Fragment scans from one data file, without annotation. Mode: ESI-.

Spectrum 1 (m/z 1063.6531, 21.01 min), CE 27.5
{112.986, 100}; {98.336, 13}; {248.960, 13}; {180.973, 11}

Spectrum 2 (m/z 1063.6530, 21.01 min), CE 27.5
{112.986, 100}; {180.973, 10}; {98.336, 9}; {248.960, 8}

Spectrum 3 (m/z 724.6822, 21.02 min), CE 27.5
{98.335, 100}; {112.986, 84}

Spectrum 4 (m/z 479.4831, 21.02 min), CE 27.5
{479.484, 100}

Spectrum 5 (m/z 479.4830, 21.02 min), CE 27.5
{479.485, 100}

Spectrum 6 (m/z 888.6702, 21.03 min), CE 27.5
{98.335, 100}; {255.232, 97}

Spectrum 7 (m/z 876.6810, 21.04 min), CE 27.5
{61.988, 100}; {98.337, 19}

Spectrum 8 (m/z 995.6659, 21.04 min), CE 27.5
{112.986, 100}; {180.973, 9}

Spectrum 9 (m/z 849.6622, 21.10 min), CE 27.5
{98.335, 100}; {78.959, 48}

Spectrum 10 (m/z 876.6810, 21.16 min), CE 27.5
{61.988, 100}; {98.336, 22}

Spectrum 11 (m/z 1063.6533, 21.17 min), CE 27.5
{112.986, 100}; {248.960, 12}

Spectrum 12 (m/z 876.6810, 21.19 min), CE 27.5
{61.988, 100}; {98.336, 15}

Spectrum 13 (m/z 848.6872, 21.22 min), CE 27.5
{98.335, 100}; {279.233, 50}

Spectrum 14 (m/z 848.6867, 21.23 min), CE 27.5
{255.232, 100}; {98.336, 70}; {279.232, 69}

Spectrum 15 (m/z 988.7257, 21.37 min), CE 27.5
{69.001, 100}

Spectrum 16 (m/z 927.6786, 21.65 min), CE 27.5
{112.986, 100}; {68.927, 6}

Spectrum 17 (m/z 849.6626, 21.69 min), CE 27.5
{255.233, 100}; {281.248, 91}; {98.336, 77}

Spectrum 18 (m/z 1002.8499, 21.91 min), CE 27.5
{98.335, 100}; {327.232, 88}

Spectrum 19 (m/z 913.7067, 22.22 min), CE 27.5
{69.008, 100}

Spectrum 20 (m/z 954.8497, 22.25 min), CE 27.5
{279.234, 100}

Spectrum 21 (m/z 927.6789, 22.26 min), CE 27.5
{112.986, 100}; {98.333, 16}

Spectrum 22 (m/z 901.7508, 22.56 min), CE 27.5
{69.391, 100}

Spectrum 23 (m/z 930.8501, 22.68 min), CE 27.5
{255.233, 100}; {68.914, 38}; {98.332, 32}

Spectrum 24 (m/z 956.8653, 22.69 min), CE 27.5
{281.248, 100}; {98.336, 78}

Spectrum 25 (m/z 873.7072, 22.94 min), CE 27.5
{98.339, 100}; {98.332, 98}

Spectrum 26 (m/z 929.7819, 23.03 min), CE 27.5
{69.154, 100}

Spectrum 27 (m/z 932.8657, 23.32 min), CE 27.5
{255.233, 100}; {98.334, 20}

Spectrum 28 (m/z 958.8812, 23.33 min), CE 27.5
{281.248, 100}; {69.166, 45}; {98.336, 42}; {283.264, 35}

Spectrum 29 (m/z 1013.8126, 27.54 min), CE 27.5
{129.976, 100}; {98.338, 80}

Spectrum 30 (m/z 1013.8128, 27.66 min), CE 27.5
{129.975, 100}

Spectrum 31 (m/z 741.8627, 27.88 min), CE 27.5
{129.976, 100}; {61.988, 33}; {265.950, 26}; {197.963, 20}; {112.986, 18}; {333.938, 16}

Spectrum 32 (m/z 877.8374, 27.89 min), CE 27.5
{129.976, 100}; {61.988, 40}; {112.986, 30}; {69.023, 19}; {333.938, 18}

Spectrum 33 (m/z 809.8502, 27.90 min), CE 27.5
{129.976, 100}; {333.938, 54}; {265.950, 46}; {401.925, 30}; {197.963, 27}; {112.986, 20}; {248.960, 13}; {469.912, 12}; {61.988, 12}; {316.948, 8}; {180.973, 6}; {68.943, 6}; {146.966, 5}

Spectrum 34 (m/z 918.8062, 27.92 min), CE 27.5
{112.986, 100}; {102.957, 85}; {238.931, 58}

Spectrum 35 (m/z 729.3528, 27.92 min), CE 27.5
{112.986, 100}; {129.976, 73}

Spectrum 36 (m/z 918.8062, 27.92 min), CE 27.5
{112.986, 100}; {102.957, 71}

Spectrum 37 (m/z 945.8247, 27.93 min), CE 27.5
{129.976, 100}; {112.986, 38}

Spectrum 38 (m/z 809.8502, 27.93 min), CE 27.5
{129.976, 100}; {61.988, 33}; {112.986, 24}; {265.950, 24}; {333.938, 20}; {69.018, 16}; {197.963, 15}

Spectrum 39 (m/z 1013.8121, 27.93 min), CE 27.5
{129.976, 100}; {112.986, 76}

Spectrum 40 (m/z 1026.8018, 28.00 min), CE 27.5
{248.959, 100}

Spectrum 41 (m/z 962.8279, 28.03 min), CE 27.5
{248.960, 100}; {316.948, 59}; {384.935, 31}; {180.973, 30}; {452.922, 23}; {520.911, 18}; {588.897, 17}; {656.886, 13}; {724.874, 11}; {792.862, 9}; {860.847, 6}; {249.963, 4}

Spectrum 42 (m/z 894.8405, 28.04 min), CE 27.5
{248.960, 100}; {316.948, 58}; {180.973, 34}; {384.935, 25}; {452.922, 20}; {520.910, 20}; {588.897, 17}; {656.887, 12}; {724.871, 7}; {792.856, 6}; {146.966, 5}; {249.964, 5}

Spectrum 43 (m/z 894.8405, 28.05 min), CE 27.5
{248.960, 100}; {316.948, 53}; {180.973, 31}; {384.935, 26}; {452.922, 22}; {520.910, 18}; {588.896, 15}; {656.884, 11}; {724.870, 8}; {146.966, 7}; {792.863, 5}; {350.930, 4}; {129.975, 4}

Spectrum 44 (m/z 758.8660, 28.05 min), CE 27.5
{112.986, 100}; {248.960, 64}; {316.947, 37}; {180.973, 23}; {384.935, 17}; {146.966, 13}; {452.922, 12}; {520.910, 8}; {588.898, 5}; {129.976, 4}; {350.929, 4}

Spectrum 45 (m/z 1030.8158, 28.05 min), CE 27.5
{248.960, 100}; {316.948, 64}; {180.973, 34}; {384.935, 30}; {452.922, 21}; {588.897, 19}; {520.911, 17}; {656.882, 14}; {724.873, 13}; {792.860, 13}; {860.844, 12}; {928.836, 9}

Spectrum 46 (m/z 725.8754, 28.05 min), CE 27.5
{112.986, 100}; {248.960, 33}; {113.989, 20}; {180.973, 16}; {249.963, 15}; {316.946, 15}

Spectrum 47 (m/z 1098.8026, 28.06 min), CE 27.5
{248.960, 100}; {316.948, 64}; {384.935, 39}; {180.973, 30}; {452.922, 25}; {792.858, 21}; {656.883, 18}; {520.911, 16}; {724.874, 16}; {860.849, 14}; {928.832, 13}; {588.898, 12}; {996.816, 10}

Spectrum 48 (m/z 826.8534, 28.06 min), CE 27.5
{248.960, 100}; {316.948, 50}; {180.973, 32}; {384.935, 28}; {452.922, 23}; {520.910, 17}; {588.898, 13}; {146.966, 10}; {656.882, 7}; {303.232, 4}; {129.975, 4}; {724.869, 4}

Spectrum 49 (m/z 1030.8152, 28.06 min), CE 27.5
{248.960, 100}; {316.948, 58}; {384.935, 31}; {180.973, 26}; {452.923, 23}; {588.897, 18}; {520.909, 16}; {792.860, 15}; {656.886, 13}; {860.850, 13}; {724.875, 13}; {928.831, 7}

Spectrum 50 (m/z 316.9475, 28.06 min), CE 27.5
{112.986, 100}; {180.973, 4}

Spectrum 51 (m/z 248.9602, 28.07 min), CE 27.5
{112.986, 100}
